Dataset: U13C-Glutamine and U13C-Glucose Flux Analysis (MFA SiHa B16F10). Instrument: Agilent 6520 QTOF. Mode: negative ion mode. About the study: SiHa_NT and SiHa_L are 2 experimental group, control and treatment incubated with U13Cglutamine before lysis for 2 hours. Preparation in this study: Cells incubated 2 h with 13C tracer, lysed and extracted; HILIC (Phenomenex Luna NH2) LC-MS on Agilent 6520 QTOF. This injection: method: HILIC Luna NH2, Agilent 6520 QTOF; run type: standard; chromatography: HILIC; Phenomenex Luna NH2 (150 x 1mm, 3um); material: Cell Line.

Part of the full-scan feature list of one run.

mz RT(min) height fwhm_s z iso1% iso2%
235.111 2.07 7.1e2 12 - - -
487.290 2.10 7.7e2 8 - - -
134.973 2.13 1.1e3 41 - - -
678.547 2.13 8.0e2 8 - - -
192.070 2.15 1.6e3 32 - - -
473.288 2.17 1.3e3 15 - - -
461.293 2.17 1.3e3 15 - - -
304.169 2.18 1.3e3 31 - - -
98.952 2.18 1.2e3 38 - - -
621.328 2.18 8.5e2 14 - - -
235.114 2.18 8.5e2 13 - - -
691.393 2.18 8.5e2 20 - - -
390.246 2.20 9.6e2 23 - - -
406.240 2.20 7.8e2 5 - - -
519.321 2.22 9.7e2 6 - - -
390.255 2.22 9.0e2 11 - - -
417.268 2.22 8.1e2 11 - - -
915.593 2.22 7.4e2 24 1 60 -
457.292 2.23 8.8e2 21 - - -
407.163 2.23 7.2e2 10 - - -
418.249 2.27 9.6e2 12 - - -
586.345 2.28 1.2e3 25 - - -
138.019 2.28 7.3e2 18 - - -
254.092 2.28 7.1e2 14 - - -
267.109 2.30 1.1e3 19 - - -
261.126 2.30 1.0e3 17 - - -
681.543 2.32 1.4e3 7 - - -
404.305 2.32 8.7e2 8 - - -
334.314 2.32 8.1e2 11 - - -
655.414 2.33 9.7e2 18 - - -
459.307 2.33 9.3e2 10 - - -
354.852 2.33 7.8e2 11 - - -
336.492 2.33 7.6e2 8 - - -
325.028 2.33 7.1e2 6 - - -
367.340 2.35 1.3e3 22 - - -
655.426 2.35 9.9e2 10 - - -
219.174 2.35 8.9e2 16 - - -
309.290 2.35 8.7e2 7 - - -
388.812 2.35 7.9e2 11 - - -
223.131 2.35 7.3e2 6 - - -
449.288 2.35 7.0e2 6 - - -
193.053 2.37 1.5e3 6 - - -
386.818 2.38 1.1e3 18 - - -
311.084 2.38 7.5e2 9 - - -
396.347 2.40 1.5e3 22 - - -
713.605 2.40 8.8e2 16 - - -
150.991 2.40 8.7e2 12 - - -
428.343 2.40 7.1e2 18 - - -
685.588 2.42 8.8e2 13 - - -
706.627 2.42 8.7e2 7 - - -
199.171 2.42 8.6e2 16 - - -
364.359 2.42 8.5e2 8 - - -
356.333 2.43 1.6e3 18 - - -
388.815 2.43 1.3e3 15 - - -
605.436 2.43 1.2e3 6 - - -
708.639 2.43 9.8e2 18 - - -
390.811 2.43 8.5e2 11 - - -
694.646 2.43 7.4e2 17 - - -
612.355 2.45 1.6e3 8 - - -
545.423 2.45 1.3e3 15 1 58 44
477.325 2.45 1.1e3 10 - - -
593.369 2.45 9.6e2 10 1 57 -
761.575 2.47 1.2e3 13 1 72 -
404.309 2.47 1.1e3 9 - - -
731.587 2.47 7.4e2 11 - - -
554.196 2.48 1.1e3 15 - - -
688.599 2.48 1.0e3 19 - - -
683.573 2.48 1.0e3 10 - - -
284.267 2.48 9.9e2 22 - - -
753.557 2.48 9.4e2 22 - - -
704.580 2.48 8.5e2 16 - - -
361.260 2.48 7.2e2 5 - - -
681.543 2.50 1.6e3 5 - - -
673.251 2.50 1.6e3 19 1 54 -
309.280 2.50 1.6e3 7 - - -
254.906 2.50 1.5e3 14 - - -
202.054 2.50 1.1e3 8 - - -
554.340 2.50 7.5e2 9 - - -
234.072 2.50 7.5e2 7 - - -
555.191 2.50 7.4e2 7 - - -
717.582 2.52 1.7e3 9 1 57 36
306.907 2.52 1.6e3 4 - - -
330.998 2.52 1.4e3 5 - - -
261.052 2.52 1.4e3 8 - - -
419.172 2.52 1.4e3 14 - - -
200.988 2.52 9.6e2 8 - - -
637.201 2.52 9.4e2 12 - - -
335.059 2.52 9.3e2 7 - - -
175.162 2.52 9.2e2 11 - - -
254.958 2.52 8.7e2 40 - - -
371.068 2.52 7.9e2 12 - - -
90.986 2.52 7.4e2 20 - - -
450.933 2.52 7.2e2 4 - - -
234.922 2.53 1.6e3 6 - - -
543.100 2.53 1.6e3 6 1 44 -
1041.042 2.53 1.6e3 63 - - -
490.800 2.53 1.4e3 4 - - -
705.544 2.53 1.4e3 12 - - -
246.940 2.53 1.4e3 7 - - -
650.635 2.53 1.4e3 11 1 42 78
414.829 2.53 1.2e3 4 - - -
196.994 2.53 1.2e3 9 - - -
691.974 2.53 1.1e3 15 - - -
332.883 2.53 1.0e3 5 - - -
295.890 2.53 9.9e2 4 - - -
256.237 2.53 9.9e2 19 - - -
512.784 2.53 9.7e2 4 - - -
408.154 2.53 9.4e2 13 - - -
1015.983 2.53 9.4e2 11 - - -
303.074 2.53 9.3e2 9 - - -
659.201 2.53 9.3e2 10 3 63 -
827.988 2.53 9.1e2 17 - - -
647.600 2.53 8.9e2 9 - - -
237.093 2.53 8.4e2 16 - - -
334.143 2.53 8.4e2 14 - - -
718.581 2.53 7.5e2 8 - - -
605.998 2.53 7.2e2 12 - - -
463.145 2.53 7.1e2 5 - - -
213.079 2.53 7.1e2 11 - - -
129.090 2.53 7.1e2 31 - - -
247.049 2.55 1.6e3 7 - - -
137.937 2.55 1.5e3 8 - - -
682.578 2.55 1.5e3 14 - - -
686.601 2.55 1.3e3 16 - - -
214.914 2.55 1.2e3 6 - - -
198.956 2.55 7.9e2 6 - - -
684.592 2.57 1.6e3 16 - - -
171.139 2.57 1.1e3 27 - - -
388.821 2.57 1.0e3 5 - - -
390.814 2.58 7.9e2 20 - - -
358.879 2.58 7.8e2 9 - - -
688.610 2.58 7.8e2 12 - - -
525.139 2.58 7.5e2 11 - - -
519.115 2.60 1.2e3 13 - - -
236.178 2.60 1.1e3 6 - - -
389.302 2.62 1.6e3 7 - - -
329.092 2.62 1.1e3 40 - - -
373.085 2.62 8.5e2 10 - - -
705.561 2.62 7.8e2 8 - - -
369.240 2.63 1.4e3 14 - - -
685.594 2.63 8.1e2 8 - - -
325.034 2.67 1.5e3 24 - - -
635.207 2.67 1.4e3 48 1 49 -
327.031 2.67 7.3e2 9 - - -
466.175 2.68 8.3e2 8 - - -
388.814 2.70 9.8e2 41 - - -
368.246 2.70 8.4e2 18 - - -
994.933 2.72 9.1e2 21 - - -
141.014 2.73 1.3e3 7 - - -
386.817 2.73 8.0e2 40 - - -
210.926 2.75 1.3e3 12 - - -
354.852 2.75 8.2e2 23 - - -
337.899 2.75 7.8e2 8 - - -
844.946 2.75 7.2e2 23 - - -
305.083 2.77 1.2e3 17 - - -
253.016 2.77 9.0e2 5 - - -
519.109 2.78 7.5e2 12 - - -
326.036 2.80 9.7e2 9 - - -
209.065 2.80 8.5e2 7 - - -
261.057 2.82 1.2e3 57 - - -
285.048 2.83 1.3e3 8 - - -
442.134 2.87 1.5e3 116 - - -
285.045 2.88 1.4e3 18 - - -
263.008 2.90 9.4e2 7 - - -
284.266 2.90 8.2e2 20 - - -
335.898 2.90 7.9e2 20 - - -
233.924 2.92 7.5e2 32 - - -
176.926 2.95 7.6e2 9 - - -
325.030 2.97 1.4e3 6 - - -
253.016 2.97 8.7e2 8 - - -
466.168 2.97 8.6e2 7 - - -
358.878 2.97 7.9e2 106 - - -
332.269 3.00 1.4e3 60 - - -
209.070 3.00 1.1e3 12 - - -
253.020 3.00 1.0e3 15 - - -
352.855 3.00 8.3e2 40 - - -
409.250 3.03 1.2e3 20 - - -
483.298 3.05 9.5e2 20 - - -
473.284 3.05 7.9e2 13 - - -
727.992 3.05 7.1e2 19 - - -
999.927 3.07 1.7e3 8 - - -
439.271 3.07 1.4e3 15 1 36 -
527.321 3.07 7.1e2 15 - - -
469.282 3.08 1.3e3 16 - - -
407.157 3.08 1.1e3 48 - - -
174.060 3.08 9.1e2 9 - - -
423.227 3.10 1.5e3 14 - - -
425.256 3.10 1.5e3 16 1 31 -
409.243 3.10 1.0e3 14 - - -
322.211 3.10 7.8e2 14 - - -
411.240 3.12 9.7e2 21 - - -
250.144 3.13 1.3e3 15 - - -
441.251 3.13 1.1e3 20 - - -
485.283 3.13 1.0e3 9 - - -
513.301 3.13 7.9e2 15 - - -
467.147 3.13 7.4e2 8 - - -
485.276 3.15 9.1e2 17 - - -
444.135 3.17 7.1e2 15 - - -
653.303 3.18 1.4e3 9 1 42 -
275.104 3.18 1.3e3 13 - - -
202.054 3.18 8.2e2 27 - - -
257.924 3.20 8.1e2 9 - - -
310.180 3.20 7.8e2 6 - - -
439.112 3.23 1.3e3 19 - - -
239.065 3.23 1.1e3 13 - - -
349.205 3.25 1.4e3 13 - - -
156.946 3.25 1.3e3 13 - - -
337.897 3.25 1.2e3 31 - - -
253.017 3.25 1.0e3 47 - - -
326.031 3.27 1.5e3 74 - - -
354.854 3.27 7.9e2 19 - - -
209.068 3.28 9.0e2 32 - - -
329.088 3.28 7.9e2 9 - - -
241.215 3.30 9.1e2 32 - - -
329.096 3.30 8.0e2 36 - - -
499.151 3.32 1.0e3 12 - - -
310.900 3.32 7.2e2 15 - - -
115.076 3.37 8.0e2 43 - - -
286.101 3.37 7.6e2 19 - - -
347.098 3.38 7.7e2 10 - - -
327.027 3.38 7.7e2 18 - - -
288.911 3.40 8.7e2 7 - - -
254.956 3.42 1.1e3 12 - - -
134.973 3.42 9.6e2 40 - - -
466.157 3.42 7.8e2 8 - - -
272.106 3.43 8.8e2 9 - - -
121.029 3.43 8.2e2 43 - - -
215.033 3.43 8.0e2 13 - - -
285.046 3.45 1.6e3 29 1 32 -
274.053 3.45 9.1e2 42 - - -
291.101 3.45 7.8e2 5 - - -
220.065 3.45 7.2e2 26 - - -
263.006 3.47 1.5e3 49 - - -
310.903 3.48 7.9e2 44 - - -
290.062 3.48 7.2e2 17 - - -
192.067 3.50 9.0e2 7 - - -
233.924 3.50 8.8e2 104 - - -
215.037 3.50 7.7e2 10 - - -
337.895 3.52 8.1e2 17 - - -
329.091 3.52 7.7e2 11 - - -
322.165 3.52 7.6e2 9 - - -
235.180 3.53 1.4e3 63 - - -
345.102 3.53 7.6e2 10 - - -
466.174 3.55 7.8e2 13 - - -
253.020 3.57 1.3e3 44 - - -
234.920 3.57 7.1e2 18 - - -
272.102 3.58 1.4e3 93 - - -
352.853 3.58 8.5e2 11 - - -
388.814 3.63 8.2e2 23 - - -
288.909 3.63 7.6e2 35 - - -
365.265 3.65 7.4e2 7 - - -
325.311 3.68 9.1e2 20 - - -
291.100 3.68 7.8e2 6 - - -
297.277 3.70 1.5e3 11 - - -
365.261 3.70 1.0e3 15 - - -
215.033 3.72 1.3e3 29 - - -
263.009 3.72 1.1e3 7 - - -
1030.013 3.72 8.2e2 38 - - -
381.248 3.72 7.4e2 15 - - -
380.254 3.73 1.3e3 18 - - -
393.288 3.73 8.1e2 33 - - -
353.343 3.75 9.9e2 10 - - -
409.242 3.75 9.0e2 18 1 43 -
254.959 3.75 7.3e2 20 - - -
495.332 3.77 7.2e2 15 - - -
327.028 3.78 8.2e2 10 - - -
293.174 3.78 7.9e2 16 - - -
352.223 3.80 1.3e3 16 - - -
232.063 3.80 7.0e2 11 - - -
271.228 3.82 7.6e2 18 - - -
248.046 3.82 7.3e2 8 - - -
261.059 3.83 9.9e2 11 - - -
254.905 3.83 9.3e2 41 - - -
353.342 3.85 1.3e3 14 - - -
293.178 3.87 8.1e2 18 - - -
304.052 3.88 7.1e2 9 - - -
253.216 3.90 1.1e3 15 - - -
337.898 3.90 9.5e2 130 - - -
337.231 3.90 8.8e2 13 - - -
332.271 3.92 1.1e3 9 - - -
335.899 3.93 9.5e2 10 - - -
130.086 3.93 8.2e2 10 - - -
297.245 3.95 1.3e3 14 - - -
304.058 3.95 7.2e2 8 - - -
599.232 3.97 1.4e3 133 - - -
129.090 3.97 7.6e2 30 - - -
297.242 3.98 1.6e3 11 - - -
386.816 3.98 7.9e2 37 - - -
418.074 3.98 7.3e2 6 - - -
93.035 4.00 9.1e2 42 - - -
352.857 4.02 9.3e2 35 - - -
176.982 4.03 1.2e3 25 - - -
212.077 4.03 1.0e3 62 - - -
312.907 4.03 7.8e2 56 - - -
407.160 4.07 8.1e2 32 - - -
234.923 4.10 8.8e2 20 - - -
443.132 4.12 1.6e3 16 - - -
318.149 4.12 8.0e2 41 - - -
291.100 4.13 8.8e2 30 - - -
269.229 4.13 7.9e2 16 - - -
345.088 4.13 7.6e2 7 - - -
381.373 4.15 1.6e3 25 1 40 -
274.052 4.15 9.7e2 37 - - -
130.087 4.15 8.5e2 30 - - -
233.046 4.17 1.7e3 68 - - -
156.947 4.18 1.5e3 72 - - -
302.220 4.18 1.3e3 26 - - -
261.057 4.18 1.1e3 50 - - -
254.959 4.18 1.0e3 18 - - -
176.928 4.18 8.9e2 40 - - -
465.156 4.20 1.6e3 11 - - -
635.203 4.22 9.1e2 16 - - -
409.235 4.22 8.4e2 29 - - -
304.236 4.25 1.4e3 16 - - -
395.188 4.25 1.1e3 11 - - -
213.185 4.25 9.3e2 28 - - -
288.912 4.27 7.1e2 5 - - -
215.033 4.28 7.5e2 8 - - -
311.202 4.33 1.1e3 15 - - -
176.985 4.35 1.3e3 17 - - -
119.974 4.37 7.6e2 8 - - -
958.983 4.37 7.2e2 8 - - -
443.129 4.42 1.6e3 55 - - -
297.182 4.42 8.2e2 14 - - -
285.184 4.43 1.3e3 8 - - -
332.268 4.47 1.0e3 32 - - -
138.019 4.48 1.1e3 34 - - -
290.059 4.48 7.3e2 13 - - -
466.165 4.52 8.6e2 8 - - -
345.099 4.52 7.3e2 8 - - -
292.891 4.53 1.5e3 193 - - -
217.053 4.53 1.0e3 14 - - -
241.214 4.53 7.4e2 13 - - -
272.105 4.57 1.2e3 8 - - -
369.238 4.57 7.3e2 60 - - -
393.294 4.58 7.8e2 10 - - -
263.004 4.60 1.6e3 38 - - -
235.181 4.60 1.2e3 15 - - -
93.035 4.60 1.0e3 99 - - -
635.201 4.60 7.9e2 9 - - -
313.190 4.62 1.2e3 11 - - -
120.036 4.62 9.8e2 14 - - -
137.936 4.62 7.9e2 5 - - -
134.973 4.63 8.7e2 49 - - -
261.057 4.65 1.1e3 5 - - -
248.045 4.67 7.5e2 14 - - -
310.901 4.68 8.6e2 57 - - -
221.056 4.68 7.7e2 8 - - -
326.032 4.70 1.5e3 88 2 28 -
272.103 4.70 9.5e2 15 - - -
356.995 4.70 8.0e2 49 - - -
600.235 4.70 7.5e2 98 - - -
466.169 4.70 7.3e2 9 - - -
395.388 4.72 1.2e3 26 - - -
209.069 4.72 1.1e3 16 - - -
174.059 4.72 1.1e3 79 - - -
396.864 4.73 7.3e2 22 - - -
409.238 4.75 8.5e2 63 - - -
205.161 4.77 7.4e2 12 - - -
335.900 4.78 9.6e2 51 - - -
291.102 4.82 1.1e3 23 - - -
332.272 4.82 1.0e3 22 - - -
253.018 4.83 1.2e3 58 - - -
205.159 4.83 7.5e2 31 - - -
285.046 4.85 1.5e3 19 - - -
418.077 4.85 7.8e2 22 - - -
126.953 4.87 1.6e3 16 - - -
442.135 4.87 1.2e3 46 - - -
395.391 4.87 8.0e2 18 - - -
361.189 4.87 7.2e2 30 - - -
880.020 4.88 1.4e3 30 - - -
234.921 4.88 7.1e2 10 - - -
352.857 4.90 8.1e2 17 - - -
329.096 4.90 7.8e2 13 - - -
155.948 4.92 1.1e3 15 - - -
958.967 4.93 8.4e2 26 - - -
212.080 4.93 7.4e2 13 - - -
335.902 4.97 1.1e3 28 - - -
288.909 4.98 1.0e3 74 - - -
234.922 4.98 8.2e2 18 - - -
209.072 5.03 1.3e3 10 - - -
261.057 5.03 1.1e3 19 - - -
199.169 5.03 8.3e2 12 - - -
691.973 5.03 7.2e2 31 - - -
241.216 5.05 8.1e2 34 - - -
329.091 5.07 8.1e2 16 - - -
290.063 5.10 7.2e2 41 - - -
235.181 5.13 1.3e3 50 - - -
176.985 5.13 1.1e3 10 - - -
272.100 5.13 1.0e3 27 - - -
176.983 5.15 1.5e3 52 - - -
120.038 5.15 1.3e3 18 - - -
202.056 5.15 7.7e2 9 - - -
291.102 5.15 7.6e2 11 - - -
358.877 5.18 7.9e2 16 - - -
156.948 5.22 1.3e3 76 - - -
332.268 5.25 1.3e3 38 - - -
209.077 5.25 1.2e3 16 - - -
215.034 5.25 7.1e2 7 - - -
263.006 5.27 1.5e3 54 - - -
